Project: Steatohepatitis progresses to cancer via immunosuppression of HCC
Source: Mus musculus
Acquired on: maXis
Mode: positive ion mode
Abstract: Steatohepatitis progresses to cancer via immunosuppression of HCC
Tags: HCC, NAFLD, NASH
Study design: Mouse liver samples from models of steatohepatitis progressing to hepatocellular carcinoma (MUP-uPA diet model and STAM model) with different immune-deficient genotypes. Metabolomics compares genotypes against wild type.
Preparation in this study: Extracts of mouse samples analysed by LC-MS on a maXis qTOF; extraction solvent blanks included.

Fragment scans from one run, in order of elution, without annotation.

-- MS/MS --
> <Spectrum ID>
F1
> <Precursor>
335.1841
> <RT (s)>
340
m/z (Th)	norm. int.
335.1800	1.000
333.2002	0.582
333.1349	0.274
306.1772	0.209
173.0042	0.194
243.1449	0.189
163.0562	0.184
152.9991	0.179
189.1650	0.164
276.1794	0.159
310.1732	0.159
180.1003	0.154
307.1595	0.154
278.0187	0.149
297.1445	0.149
181.0860	0.144
135.0853	0.139
216.1530	0.139
137.0621	0.134
165.0241	0.134
329.1775	0.134
333.3004	0.134
174.1438	0.129
149.1333	0.124
249.2100	0.124
256.1396	0.124
322.1598	0.124
145.0974	0.119
147.9968	0.119
160.0816	0.119
175.1511	0.119
272.1559	0.119
280.2268	0.119
313.6740	0.119
177.0510	0.114
279.1269	0.114

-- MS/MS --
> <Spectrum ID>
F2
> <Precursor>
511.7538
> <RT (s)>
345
m/z (Th)	norm. int.
500.2490	1.000
500.7531	0.407
481.0803	0.147
293.0175	0.125
335.0298	0.114
501.2502	0.107
161.1328	0.090
279.0367	0.088
491.9810	0.082
509.2892	0.079
189.1593	0.071
425.1026	0.071
509.3227	0.070
275.0029	0.069
183.0001	0.068
500.6887	0.062
501.7376	0.060
461.2171	0.057
255.2182	0.056
509.4050	0.056
170.9997	0.054
491.2479	0.053
214.0148	0.050
500.6018	0.047
491.7163	0.046
107.0897	0.045
431.3176	0.045
455.3238	0.045
149.1322	0.044
133.1010	0.043
443.1035	0.042
491.3891	0.042
123.0810	0.041
201.0069	0.039
104.1072	0.038
105.0701	0.038

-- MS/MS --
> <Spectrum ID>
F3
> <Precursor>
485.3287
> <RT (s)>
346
m/z (Th)	norm. int.
485.3324	1.000
483.3176	0.422
203.1446	0.254
467.3116	0.224
83.0864	0.208
173.1312	0.201
199.1442	0.188
441.3424	0.178
425.3204	0.175
435.3219	0.175
191.1473	0.172
203.0364	0.172
219.1342	0.172
468.3054	0.172
121.1010	0.168
161.1353	0.168
163.1474	0.168
229.1603	0.162
433.3182	0.162
285.1938	0.152
450.3084	0.152
469.2862	0.152
233.1526	0.149
299.1982	0.145
483.2354	0.145
149.1331	0.142
303.3252	0.139
311.2162	0.139
95.0913	0.135
462.2531	0.132
482.2331	0.132
119.0868	0.125
247.1308	0.125
145.1035	0.122
261.1514	0.122
483.3594	0.122

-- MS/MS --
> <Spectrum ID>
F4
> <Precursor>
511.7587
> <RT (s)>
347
m/z (Th)	norm. int.
500.2440	1.000
500.7448	0.656
501.2508	0.441
399.3264	0.341
491.2357	0.328
509.3643	0.314
481.0809	0.258
279.0389	0.211
496.3253	0.207
501.7543	0.201
509.2812	0.191
135.1178	0.184
425.0923	0.184
475.3418	0.177
250.1399	0.174
491.3079	0.167
500.8617	0.167
510.2290	0.161
509.3179	0.154
358.2915	0.137
271.0469	0.134
472.7205	0.134
493.3219	0.134
348.1295	0.127
189.0074	0.124
225.1217	0.124
345.1665	0.120
431.2690	0.120
494.3277	0.120
109.1032	0.114
155.0736	0.114
266.0882	0.114
500.9049	0.114
159.1204	0.110
234.0648	0.110
458.9950	0.110

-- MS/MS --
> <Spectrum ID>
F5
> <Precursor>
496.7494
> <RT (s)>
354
m/z (Th)	norm. int.
485.2462	1.000
485.7441	0.848
494.2624	0.473
476.2342	0.442
451.0749	0.415
383.0457	0.375
149.1348	0.339
323.0243	0.339
175.1452	0.317
188.0343	0.312
149.1012	0.281
161.1354	0.241
93.0646	0.228
163.1136	0.223
201.1708	0.214
267.0521	0.214
476.8021	0.210
455.3192	0.205
107.0876	0.196
453.1041	0.183
452.0839	0.179
158.1223	0.174
483.0051	0.174
494.3464	0.174
147.1154	0.165
455.2419	0.161
493.6998	0.161
191.1798	0.156
483.2883	0.156
185.0090	0.152
213.0444	0.147
357.2009	0.147
202.1275	0.143
209.0852	0.143
382.1305	0.143
384.2371	0.143

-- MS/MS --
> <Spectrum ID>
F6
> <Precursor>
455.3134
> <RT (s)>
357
m/z (Th)	norm. int.
455.3085	1.000
187.1477	0.460
231.1408	0.431
175.1494	0.399
437.3054	0.367
135.1201	0.298
453.3272	0.274
161.1326	0.266
207.1379	0.266
133.1017	0.258
143.0846	0.254
453.2582	0.254
149.1326	0.238
409.3092	0.238
261.1575	0.234
437.2652	0.230
225.1611	0.206
95.0850	0.185
385.2533	0.185
217.1603	0.181
132.0818	0.177
439.3200	0.173
275.1703	0.169
411.3168	0.169
142.0284	0.165
247.1752	0.165
145.1001	0.161
189.1647	0.161
190.1513	0.161
121.1030	0.157
213.1646	0.157
349.9009	0.157
373.2464	0.157
159.1175	0.153
127.1138	0.149
215.2031	0.149

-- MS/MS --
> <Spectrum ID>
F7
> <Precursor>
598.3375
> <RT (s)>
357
m/z (Th)	norm. int.
208.0610	1.000
162.0560	0.444
190.0501	0.168
598.3318	0.091
180.1029	0.067
575.2880	0.047
595.3165	0.047
391.2834	0.045
209.0623	0.045
596.2917	0.045
146.0625	0.043
163.0595	0.043
596.3517	0.041
593.3151	0.041
595.3722	0.040
144.0488	0.035
547.2894	0.035
303.1700	0.034
305.1842	0.033
368.6923	0.032
457.2413	0.032
84.0791	0.031
213.1482	0.031
304.1713	0.031
373.2519	0.031
565.2990	0.030
175.1500	0.029
576.2982	0.029
577.3010	0.029
530.2690	0.026
343.1408	0.025
579.2969	0.025
596.8160	0.025
379.1146	0.024
574.2896	0.024
205.1248	0.023

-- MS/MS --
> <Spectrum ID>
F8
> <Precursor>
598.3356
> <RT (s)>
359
m/z (Th)	norm. int.
208.0620	1.000
162.0564	0.990
547.2939	0.323
146.0615	0.251
190.0504	0.225
575.2908	0.223
209.0635	0.145
180.1052	0.135
595.3370	0.131
566.3137	0.122
596.3469	0.117
565.2933	0.109
511.2704	0.107
576.2860	0.103
355.2728	0.098
598.3321	0.097
548.3096	0.095
379.1474	0.073
573.2505	0.069
421.3570	0.068
529.3132	0.065
304.1776	0.063
102.8619	0.062
219.1388	0.062
458.3651	0.060
107.0887	0.059
303.1932	0.057
577.3203	0.056
143.0822	0.054
191.0512	0.054
212.0113	0.054
303.1769	0.054
457.2575	0.054
84.0438	0.053
124.0842	0.053
330.6887	0.053

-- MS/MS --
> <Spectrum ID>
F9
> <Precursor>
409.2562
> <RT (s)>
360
m/z (Th)	norm. int.
409.2563	1.000
407.2401	0.151
114.0911	0.078
271.2211	0.073
343.1815	0.051
131.1206	0.045
185.0800	0.044
117.0779	0.041
301.0456	0.041
398.9113	0.040
211.0998	0.036
220.1140	0.036
372.2761	0.035
120.0782	0.034
269.1392	0.034
392.2252	0.034
407.0386	0.034
309.2181	0.033
170.1077	0.031
214.0555	0.031
407.3156	0.031
133.1019	0.030
162.0547	0.030
209.1019	0.030
367.2201	0.030
375.0812	0.030
145.1003	0.028
191.1345	0.028
362.1523	0.028
394.2352	0.028
399.7012	0.028
400.2295	0.028
144.0974	0.027
226.1149	0.027
267.0739	0.027
337.2506	0.027

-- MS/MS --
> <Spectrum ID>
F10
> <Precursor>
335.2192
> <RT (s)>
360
m/z (Th)	norm. int.
335.2184	1.000
306.1503	0.171
333.2180	0.138
275.1632	0.111
274.1482	0.102
306.1772	0.099
327.1774	0.099
291.0965	0.093
301.7004	0.093
173.1335	0.090
225.1436	0.090
333.1635	0.090
174.0975	0.087
134.0560	0.084
255.1234	0.084
174.9691	0.081
293.2052	0.081
325.6903	0.081
165.1233	0.078
315.6604	0.078
194.1080	0.075
214.0880	0.075
217.1713	0.075
109.1021	0.072
191.0039	0.072
215.1480	0.069
242.0340	0.069
249.0688	0.069
278.2456	0.069
198.0921	0.066
211.1383	0.066
119.0675	0.060
119.0873	0.060
197.1042	0.060
232.1335	0.060
271.1626	0.060

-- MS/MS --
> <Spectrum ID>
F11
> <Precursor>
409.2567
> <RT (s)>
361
m/z (Th)	norm. int.
409.2574	1.000
407.2431	0.095
271.2296	0.091
357.2346	0.050
385.2276	0.049
392.7425	0.049
95.0855	0.048
347.6528	0.043
372.2651	0.043
195.0355	0.039
269.1601	0.039
334.0951	0.039
404.2022	0.038
159.1149	0.037
298.1791	0.037
351.0625	0.037
391.2724	0.037
394.2461	0.037
221.1028	0.035
177.0895	0.034
387.6804	0.033
390.3140	0.033
236.1048	0.032
359.1848	0.032
374.2754	0.032
263.0389	0.031
275.1154	0.031
355.2532	0.031
197.1898	0.030
300.1060	0.030
337.3253	0.030
367.2245	0.030
373.2813	0.030
386.8760	0.030
234.1576	0.029
237.1492	0.029

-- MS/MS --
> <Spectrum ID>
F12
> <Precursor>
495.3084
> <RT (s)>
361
m/z (Th)	norm. int.
495.3063	1.000
493.3113	0.109
359.2238	0.074
492.2827	0.074
493.2549	0.074
173.1359	0.064
485.2313	0.064
86.0967	0.055
163.1527	0.054
477.3239	0.054
453.1933	0.052
344.0464	0.047
453.2597	0.046
453.7050	0.046
101.1099	0.044
204.1596	0.044
349.1987	0.044
493.7591	0.044
137.1274	0.043
148.1009	0.043
139.0500	0.042
147.0492	0.042
147.1160	0.042
160.1209	0.042
177.0538	0.040
231.0100	0.040
372.2310	0.039
102.0551	0.038
149.0947	0.038
347.7377	0.038
415.1317	0.038
451.7799	0.038
456.3181	0.038
482.3185	0.038
93.0702	0.036
110.0342	0.036

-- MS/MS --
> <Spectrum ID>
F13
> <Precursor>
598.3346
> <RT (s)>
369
m/z (Th)	norm. int.
208.0618	1.000
162.0553	0.708
575.2950	0.384
547.2938	0.174
190.0517	0.172
565.3039	0.143
209.0644	0.134
576.2922	0.118
355.2632	0.088
529.2868	0.072
598.3387	0.070
580.3246	0.069
530.2829	0.060
134.0647	0.050
595.3360	0.048
596.3652	0.047
548.2933	0.046
455.3356	0.041
521.3138	0.038
547.1945	0.038
593.3001	0.037
381.1640	0.035
464.2502	0.034
392.2920	0.033
511.2650	0.033
476.7758	0.032
517.2852	0.032
109.1092	0.031
326.2059	0.031
503.3009	0.031
577.3276	0.031
255.1726	0.030
417.2302	0.030
87.1015	0.028
332.0754	0.028
523.2288	0.028

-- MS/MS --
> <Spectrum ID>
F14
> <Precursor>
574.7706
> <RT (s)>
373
m/z (Th)	norm. int.
563.2638	1.000
563.7655	0.530
481.0845	0.383
127.0401	0.262
132.0649	0.232
572.3990	0.198
564.2662	0.143
559.1116	0.125
189.1652	0.113
482.0938	0.111
554.4298	0.111
572.3163	0.105
554.2479	0.101
194.9959	0.091
219.0198	0.089
407.0960	0.085
573.2681	0.085
279.0379	0.083
425.0954	0.081
220.0243	0.079
203.1812	0.075
279.2339	0.075
486.3297	0.073
167.0451	0.071
405.3572	0.071
503.3106	0.069
184.1060	0.067
571.8416	0.067
209.1171	0.065
572.3585	0.065
147.1191	0.063
240.1658	0.063
323.6949	0.063
479.2806	0.063
162.1358	0.061
163.1473	0.061

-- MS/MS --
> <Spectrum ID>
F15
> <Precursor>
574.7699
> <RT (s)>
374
m/z (Th)	norm. int.
563.7655	1.000
563.2654	0.931
481.0857	0.667
261.0281	0.222
564.7712	0.222
572.3734	0.219
564.2665	0.216
171.1196	0.212
554.2753	0.199
572.3152	0.186
132.0674	0.170
146.0530	0.170
133.1075	0.157
511.2808	0.150
554.4484	0.147
227.0249	0.144
425.0968	0.137
572.4236	0.134
469.3079	0.131
559.3940	0.131
545.2586	0.127
189.0064	0.124
266.1511	0.124
566.2969	0.121
166.0896	0.118
175.1503	0.114
572.2728	0.114
124.0403	0.111
128.0406	0.111
130.1184	0.111
127.0972	0.108
130.0809	0.108
151.0751	0.108
403.2368	0.108
407.0693	0.108
163.1514	0.105

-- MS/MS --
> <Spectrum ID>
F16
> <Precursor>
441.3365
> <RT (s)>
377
m/z (Th)	norm. int.
441.3321	1.000
145.1038	0.475
439.3522	0.470
163.1503	0.424
203.1811	0.419
424.3152	0.365
187.1498	0.322
119.0880	0.280
95.0882	0.271
133.1025	0.259
131.0839	0.254
205.1591	0.233
191.1802	0.225
230.2052	0.216
405.3094	0.208
318.1397	0.203
193.1592	0.199
424.2458	0.199
247.1683	0.195
421.3170	0.195
151.1133	0.191
388.2948	0.191
135.0808	0.182
177.1595	0.182
217.1592	0.182
207.1794	0.178
261.1811	0.178
175.1517	0.174
279.1350	0.174
184.0769	0.169
251.1922	0.169
124.0343	0.165
330.1825	0.165
190.1672	0.161
275.2223	0.161
357.7160	0.157

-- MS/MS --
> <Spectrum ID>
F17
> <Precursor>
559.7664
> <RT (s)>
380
m/z (Th)	norm. int.
548.2529	1.000
285.2435	0.721
548.7573	0.260
249.0262	0.249
451.0709	0.242
127.0400	0.186
539.7499	0.151
559.7738	0.143
323.0262	0.125
231.0166	0.109
504.2701	0.109
540.2868	0.105
185.1337	0.099
341.2397	0.099
329.0541	0.093
177.0530	0.089
189.0058	0.089
539.2590	0.087
286.2417	0.085
540.5089	0.085
409.0672	0.083
452.0787	0.081
558.2039	0.081
129.0550	0.079
521.3572	0.079
119.0854	0.077
355.2570	0.073
501.2120	0.073
548.1928	0.073
165.1354	0.071
494.9594	0.071
228.1868	0.069
230.1540	0.069
456.2098	0.069
175.1532	0.067
279.2353	0.067

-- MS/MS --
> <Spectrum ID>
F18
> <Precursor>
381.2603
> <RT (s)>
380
m/z (Th)	norm. int.
381.2616	1.000
379.2455	0.187
379.3017	0.119
151.0804	0.068
209.2203	0.068
331.1864	0.067
378.7556	0.057
339.2455	0.055
356.6714	0.055
229.0882	0.054
305.1944	0.054
308.1733	0.054
341.2147	0.052
86.0958	0.050
305.2282	0.050
357.1554	0.050
133.1012	0.049
183.0760	0.047
242.1970	0.047
307.1538	0.047
353.6653	0.047
259.1018	0.046
348.2128	0.046
378.1763	0.044
201.1377	0.042
187.1551	0.041
132.0822	0.037
237.0448	0.036
139.1179	0.034
293.0731	0.034
325.0424	0.034
131.0831	0.033
135.1153	0.033
278.0685	0.033
329.2101	0.033
148.9018	0.031

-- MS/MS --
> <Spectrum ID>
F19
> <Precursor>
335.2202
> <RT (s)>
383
m/z (Th)	norm. int.
335.2189	1.000
333.2065	0.373
326.2455	0.218
111.0470	0.159
274.1347	0.159
265.1190	0.155
273.1857	0.150
230.1503	0.145
309.2527	0.145
173.0876	0.141
175.1453	0.136
321.1089	0.136
329.2203	0.136
186.1041	0.127
296.1677	0.127
161.1323	0.123
257.1442	0.123
119.9886	0.118
226.0571	0.118
318.1674	0.114
109.0970	0.109
156.0098	0.109
209.0775	0.109
238.0945	0.109
241.1376	0.109
313.2039	0.109
202.0902	0.105
333.1149	0.105
253.0472	0.100
231.0648	0.095
261.1353	0.095
267.2104	0.095
120.0925	0.091
163.0781	0.091
84.0800	0.086
119.0847	0.086

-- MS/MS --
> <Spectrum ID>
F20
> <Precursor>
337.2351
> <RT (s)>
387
m/z (Th)	norm. int.
337.2336	1.000
335.2264	0.338
317.1101	0.137
289.1697	0.090
215.1936	0.084
237.1516	0.082
275.1885	0.082
335.1777	0.078
242.1585	0.069
286.1798	0.069
150.1435	0.067
250.1379	0.067
287.0860	0.067
271.1738	0.065
306.1307	0.065
315.1337	0.065
322.2860	0.065
233.1374	0.063
283.1783	0.063
286.1054	0.063
302.1542	0.063
216.1613	0.061
239.0923	0.061
282.1694	0.061
288.1717	0.061
315.2200	0.061
306.1762	0.059
307.1375	0.059
188.0701	0.057
135.0834	0.055
167.0937	0.055
193.1126	0.055
229.1976	0.055
307.6832	0.055
327.1862	0.055
231.0511	0.053

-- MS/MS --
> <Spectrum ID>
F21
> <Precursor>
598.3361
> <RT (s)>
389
m/z (Th)	norm. int.
208.0625	1.000
162.0560	0.569
355.2657	0.412
190.0498	0.261
598.3314	0.190
575.3360	0.106
146.0621	0.075
557.3123	0.067
209.0606	0.065
299.2635	0.065
596.3054	0.062
337.2697	0.058
268.2647	0.055
562.3239	0.053
277.1900	0.052
356.2667	0.052
577.2966	0.050
595.2923	0.050
365.0960	0.049
530.3210	0.049
563.3221	0.049
133.1053	0.048
130.0898	0.046
177.0569	0.046
578.2928	0.046
433.2712	0.045
511.3139	0.045
146.1056	0.044
163.0558	0.043
204.0887	0.043
172.1335	0.042
555.3083	0.042
93.0691	0.040
289.0628	0.040
409.3159	0.040
529.2924	0.040

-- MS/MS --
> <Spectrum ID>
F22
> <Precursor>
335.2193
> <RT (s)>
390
m/z (Th)	norm. int.
335.2186	1.000
333.2049	0.201
261.1633	0.121
263.1356	0.083
151.0846	0.078
154.9465	0.066
152.0719	0.062
110.1038	0.061
313.1708	0.061
262.1454	0.059
177.1292	0.057
253.1509	0.057
232.0386	0.054
311.6606	0.054
239.1318	0.052
262.0963	0.052
280.1589	0.052
95.0838	0.051
295.1223	0.051
216.1282	0.049
224.0974	0.049
253.1066	0.049
258.1589	0.047
321.6786	0.047
94.0758	0.046
218.1202	0.046
277.0654	0.046
316.2074	0.046
294.6804	0.044
325.1936	0.044
331.1514	0.044
169.0319	0.042
268.0715	0.042
299.1428	0.042
171.0867	0.040
220.1645	0.040

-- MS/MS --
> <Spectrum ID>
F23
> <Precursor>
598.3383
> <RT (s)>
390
m/z (Th)	norm. int.
208.0616	1.000
355.2611	0.625
162.0555	0.617
190.0498	0.185
356.2671	0.098
299.2573	0.094
529.3278	0.092
146.0635	0.075
595.3547	0.074
209.0712	0.072
598.3309	0.069
580.3349	0.068
562.3156	0.067
575.3164	0.066
213.1642	0.064
261.1861	0.063
163.0570	0.060
577.3038	0.058
239.1850	0.053
167.1995	0.052
171.1196	0.052
192.0534	0.052
191.0504	0.051
573.2953	0.048
430.8059	0.044
184.0749	0.043
231.1387	0.043
299.2060	0.040
159.0465	0.040
452.1856	0.040
581.3174	0.040
304.0748	0.039
199.1469	0.038
590.3542	0.038
259.1662	0.037
596.3520	0.037

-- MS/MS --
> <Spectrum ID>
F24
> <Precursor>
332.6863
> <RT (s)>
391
m/z (Th)	norm. int.
262.1440	1.000
271.1457	0.908
218.1501	0.885
240.1510	0.759
187.1525	0.747
227.1615	0.736
280.1560	0.621
312.1909	0.552
249.1525	0.540
261.1429	0.517
240.7301	0.506
161.0719	0.460
167.8075	0.448
183.1879	0.402
258.1449	0.402
311.1627	0.402
269.1095	0.391
262.1088	0.379
225.1309	0.368
322.0575	0.368
226.1503	0.356
252.1298	0.345
292.2404	0.345
303.1852	0.345
138.0487	0.333
172.0839	0.333
259.0945	0.333
270.1377	0.333
289.1899	0.333
156.0772	0.322
214.0583	0.322
272.1537	0.322
320.1758	0.322
175.1163	0.310
230.1362	0.310
267.1627	0.310

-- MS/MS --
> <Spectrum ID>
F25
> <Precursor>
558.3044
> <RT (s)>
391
m/z (Th)	norm. int.
558.3074	1.000
285.2426	0.732
504.2700	0.667
122.0596	0.190
158.0821	0.182
176.0926	0.164
522.2938	0.158
140.0710	0.156
299.2532	0.151
505.2759	0.117
540.2892	0.107
555.3290	0.105
426.2675	0.093
286.2481	0.082
556.3214	0.065
220.0396	0.063
487.2765	0.061
486.2453	0.057
162.0459	0.056
194.1077	0.055
81.0672	0.053
495.8503	0.050
295.2442	0.047
332.6864	0.046
464.2686	0.046
274.0748	0.045
318.6589	0.045
365.0147	0.043
413.2997	0.043
556.2370	0.043
538.3843	0.042
151.1527	0.039
293.2256	0.039
130.0842	0.038
497.2859	0.038
515.4108	0.037

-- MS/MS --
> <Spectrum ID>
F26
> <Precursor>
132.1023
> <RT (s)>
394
m/z (Th)	norm. int.
86.0961	1.000
132.1011	0.622

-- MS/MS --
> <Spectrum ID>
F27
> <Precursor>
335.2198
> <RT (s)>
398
m/z (Th)	norm. int.
335.2168	1.000
293.2556	0.086
305.1590	0.086
324.1883	0.086
291.1805	0.081
157.9958	0.074
149.0109	0.071
243.1707	0.071
149.1332	0.069
115.0558	0.066
135.1141	0.066
322.2377	0.063
229.0564	0.061
237.1180	0.061
131.0027	0.056
235.2009	0.056
236.1412	0.056
299.2515	0.056
203.0432	0.053
230.1635	0.051
121.0976	0.048
273.1372	0.048
273.1865	0.048
277.1838	0.048
317.2134	0.048
288.2040	0.046
333.1656	0.046
209.0470	0.033
137.1322	0.030

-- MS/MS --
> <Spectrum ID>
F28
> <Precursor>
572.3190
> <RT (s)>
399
m/z (Th)	norm. int.
299.2586	1.000
572.3192	0.631
274.0692	0.169
300.2640	0.156
518.2937	0.140
220.0422	0.133
519.2847	0.091
536.2971	0.089
176.0953	0.085
537.3061	0.059
330.1600	0.049
555.3133	0.045
440.2636	0.041
133.1033	0.040
158.0824	0.040
285.2422	0.040
153.1022	0.039
569.3150	0.038
526.8430	0.037
301.2519	0.036
278.2063	0.035
554.3038	0.035
569.2736	0.035
275.0696	0.032
570.2087	0.032
435.2004	0.031
147.9816	0.030
177.1698	0.029
538.3046	0.029
540.2094	0.029
97.0996	0.028
356.6805	0.028
543.2756	0.028
155.1326	0.026
525.2480	0.026
140.1174	0.025

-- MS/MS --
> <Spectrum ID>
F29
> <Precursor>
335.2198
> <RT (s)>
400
m/z (Th)	norm. int.
335.2185	1.000
333.2020	0.105
268.1902	0.066
313.6618	0.063
301.1935	0.060
109.1025	0.048
277.1199	0.047
315.6677	0.046
300.2621	0.042
171.0226	0.039
314.1725	0.038
256.1600	0.037
273.1872	0.035
294.2268	0.034
97.0565	0.033
327.1955	0.033
148.1282	0.032
294.6840	0.030
306.2148	0.030
319.6652	0.030
209.1125	0.029
297.2986	0.029
292.1893	0.028
143.0893	0.027
288.1622	0.025
120.0462	0.024
207.0386	0.024
257.1830	0.024
294.1954	0.024
323.7134	0.023
312.1759	0.022

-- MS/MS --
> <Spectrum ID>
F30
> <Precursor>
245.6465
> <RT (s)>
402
m/z (Th)	norm. int.
234.1401	1.000
225.1315	0.924
185.0476	0.432
243.1488	0.379
119.0925	0.333
120.9984	0.265
133.0686	0.265
233.1276	0.265
170.0741	0.250
197.1015	0.250
207.1219	0.250
81.0695	0.242
120.0524	0.242
139.0492	0.227
150.0727	0.227
185.1006	0.212
204.1028	0.212
221.0792	0.212
178.9851	0.197
105.0694	0.182
124.0893	0.182
198.1353	0.182
107.0853	0.174
161.1328	0.174
175.9898	0.159
210.0491	0.159
168.0878	0.151
233.0864	0.136

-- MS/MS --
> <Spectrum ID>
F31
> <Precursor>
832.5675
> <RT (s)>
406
m/z (Th)	norm. int.
299.2582	1.000
437.1944	0.659
440.2779	0.580
438.2004	0.186
300.2658	0.172
441.2836	0.147
443.3115	0.044
357.2807	0.043
442.3041	0.036
439.2046	0.035
832.5770	0.035
829.5422	0.033
198.0946	0.030
189.1724	0.029
377.0389	0.029
757.5010	0.029
233.1490	0.027
396.2257	0.027
219.0115	0.025
375.2926	0.025
451.2600	0.025
830.5487	0.025
437.2501	0.022
437.2743	0.022
379.2303	0.022
425.3092	0.022
829.4843	0.022
226.2052	0.021
236.1112	0.021
303.1259	0.021
680.7008	0.021

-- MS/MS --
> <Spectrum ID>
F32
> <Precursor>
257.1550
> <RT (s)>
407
m/z (Th)	norm. int.
225.1341	1.000
234.1387	0.477
233.1309	0.250
246.1449	0.236
243.1437	0.154
255.1472	0.145
93.0714	0.137
161.1350	0.137
164.0791	0.137
151.0711	0.116
216.0882	0.106
237.1379	0.099
145.1057	0.094
184.0985	0.087
170.0827	0.084
243.0918	0.084
236.1359	0.080
109.0997	0.077
152.0664	0.077
168.0749	0.077
187.1026	0.075
249.1145	0.075
196.1086	0.072
161.0713	0.070
162.0839	0.070
254.1459	0.070
130.0451	0.067
160.0874	0.067
178.0905	0.067
187.1497	0.067
242.1373	0.067

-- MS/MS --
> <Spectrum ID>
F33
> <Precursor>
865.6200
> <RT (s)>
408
m/z (Th)	norm. int.
357.2788	1.000
358.2779	0.277
473.3261	0.201
201.1639	0.127
409.3102	0.122
865.6127	0.120
375.2845	0.117
455.3128	0.114
410.3120	0.107
131.0894	0.098
195.1412	0.097
157.1043	0.087
184.0764	0.084
476.2840	0.084
175.1591	0.083
456.3560	0.081
474.3283	0.081
443.3496	0.078
171.1068	0.077
135.1182	0.075
161.1348	0.074
413.2620	0.073
277.2162	0.070
376.3000	0.068
476.3203	0.067
437.3040	0.065
262.1909	0.063
191.1426	0.061
203.1832	0.061
445.2731	0.058
456.3229	0.058
863.5469	0.058
861.9857	0.057
455.3557	0.055
349.1657	0.054
185.1307	0.053

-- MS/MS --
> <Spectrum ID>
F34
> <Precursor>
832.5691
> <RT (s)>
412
m/z (Th)	norm. int.
440.2774	1.000
299.2580	0.350
441.2809	0.179
438.2047	0.088
300.2634	0.078
422.2664	0.073
437.1884	0.067
436.1811	0.034
188.1171	0.033
415.2424	0.032
435.4355	0.030
829.5386	0.030
379.2236	0.029
362.1786	0.028
764.5405	0.028
216.0621	0.028
268.2617	0.028
175.0907	0.027
437.2850	0.026
342.2771	0.025
441.7279	0.025
590.7870	0.025
402.6671	0.024
693.7634	0.024
271.1063	0.023
450.2677	0.023
830.0609	0.023
136.0623	0.023
187.1573	0.023
86.0958	0.022
163.1477	0.022
426.3328	0.022
130.0874	0.021
483.3458	0.021
541.6829	0.021
444.1793	0.021

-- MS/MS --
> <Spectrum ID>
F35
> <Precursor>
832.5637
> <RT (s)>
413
m/z (Th)	norm. int.
440.2798	1.000
299.2593	0.420
441.2797	0.326
300.2630	0.101
437.1951	0.071
422.2690	0.070
438.1918	0.057
358.2754	0.045
268.2688	0.042
357.2827	0.032
830.4641	0.032
195.8985	0.028
493.1901	0.028
829.5642	0.028
555.7980	0.026
216.0691	0.025
353.9745	0.025
520.2397	0.025
175.1478	0.025
442.2808	0.024
663.5082	0.024
755.9934	0.024
781.0154	0.024
121.1021	0.023
829.4890	0.023
337.2330	0.023
467.2956	0.023
246.0043	0.022
306.1583	0.022
130.0722	0.021
207.2094	0.021
237.1986	0.021
373.2376	0.021
152.0864	0.021
255.2120	0.021
345.2472	0.021

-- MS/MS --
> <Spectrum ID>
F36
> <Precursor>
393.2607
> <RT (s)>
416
m/z (Th)	norm. int.
393.2603	1.000
391.2448	0.424
391.3274	0.016
156.0763	0.015
275.1260	0.015
383.2969	0.015
376.2877	0.012
207.1303	0.011
245.1259	0.011
319.6616	0.011
144.9210	0.010
205.0967	0.010
386.2720	0.010
149.0241	0.010
167.0939	0.010
351.0763	0.010
349.1000	0.010
367.1767	0.010
188.8641	0.009
190.1437	0.009
224.1122	0.009
343.2139	0.009
132.0646	0.009
163.1488	0.009
230.1952	0.009
276.0953	0.009
294.2104	0.009
329.1169	0.009

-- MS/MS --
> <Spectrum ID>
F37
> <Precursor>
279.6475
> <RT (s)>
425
m/z (Th)	norm. int.
240.1040	1.000
249.1247	0.988
228.9787	0.939
184.0744	0.902
124.9977	0.768
119.0877	0.720
149.1334	0.634
149.0168	0.561
112.9935	0.549
216.9771	0.537
172.9521	0.512
135.1223	0.488
276.1133	0.439
207.0489	0.415
81.0718	0.402
120.0897	0.402
250.1445	0.402
258.1227	0.402
150.0181	0.366
163.1464	0.354
150.1238	0.329
261.2163	0.329
134.1004	0.305
241.0638	0.305
260.1687	0.305
269.7026	0.305
131.0868	0.293
270.1464	0.293

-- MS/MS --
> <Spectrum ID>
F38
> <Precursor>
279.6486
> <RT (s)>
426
m/z (Th)	norm. int.
243.2081	1.000
86.0962	0.951
107.0870	0.902
240.0978	0.787
136.9375	0.754
158.0373	0.672
172.9525	0.672
184.0753	0.672
151.0713	0.623
95.0848	0.574
241.1053	0.558
269.1523	0.541
139.1103	0.524
214.1200	0.524
240.0713	0.524
151.1453	0.508
91.0423	0.459
136.9198	0.459
228.9737	0.459
255.1618	0.459
104.1109	0.443
277.0561	0.443
278.1296	0.443
137.1515	0.426
83.0495	0.410
181.1604	0.410
250.0331	0.410
180.9554	0.394
133.1069	0.377
160.1172	0.377
205.0807	0.377

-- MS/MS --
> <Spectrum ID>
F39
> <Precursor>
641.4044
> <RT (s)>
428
m/z (Th)	norm. int.
641.4032	1.000
639.4047	0.162
152.0733	0.107
638.4090	0.088
134.0615	0.077
638.9163	0.046
153.0709	0.045
597.3445	0.045
337.2064	0.044
639.3254	0.038
337.2758	0.032
237.1650	0.031
277.2258	0.031
593.2875	0.031
473.2045	0.029
433.2888	0.028
438.3103	0.028
189.1592	0.027
515.8351	0.027
638.3344	0.027
123.0807	0.026
266.1688	0.026
309.2417	0.026
309.2033	0.026
360.1990	0.026
188.0884	0.025
209.1352	0.025
341.2431	0.025
346.2079	0.025
365.1366	0.025
373.9490	0.025
512.3079	0.025
578.7424	0.025
625.8685	0.025
112.0741	0.024
257.0957	0.024

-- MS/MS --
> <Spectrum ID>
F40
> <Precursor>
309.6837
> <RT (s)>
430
m/z (Th)	norm. int.
298.1778	1.000
298.6805	0.555
295.6743	0.386
287.1679	0.348
293.2135	0.323
288.6818	0.311
307.1818	0.272
250.1658	0.161
257.1549	0.161
107.0875	0.150
211.1260	0.146
164.1060	0.144
248.1423	0.122
226.1350	0.108
226.1836	0.108
266.1499	0.108
296.1670	0.106
236.9441	0.100
216.1158	0.089
217.1535	0.085
177.1609	0.083
300.1905	0.081
125.0967	0.079
307.1232	0.079
95.0854	0.077
215.1215	0.077
217.2316	0.075
296.6875	0.075
279.8911	0.073
121.1006	0.071
147.0843	0.069
239.1409	0.069
118.9038	0.067
184.0766	0.067
227.1184	0.067
286.9137	0.067
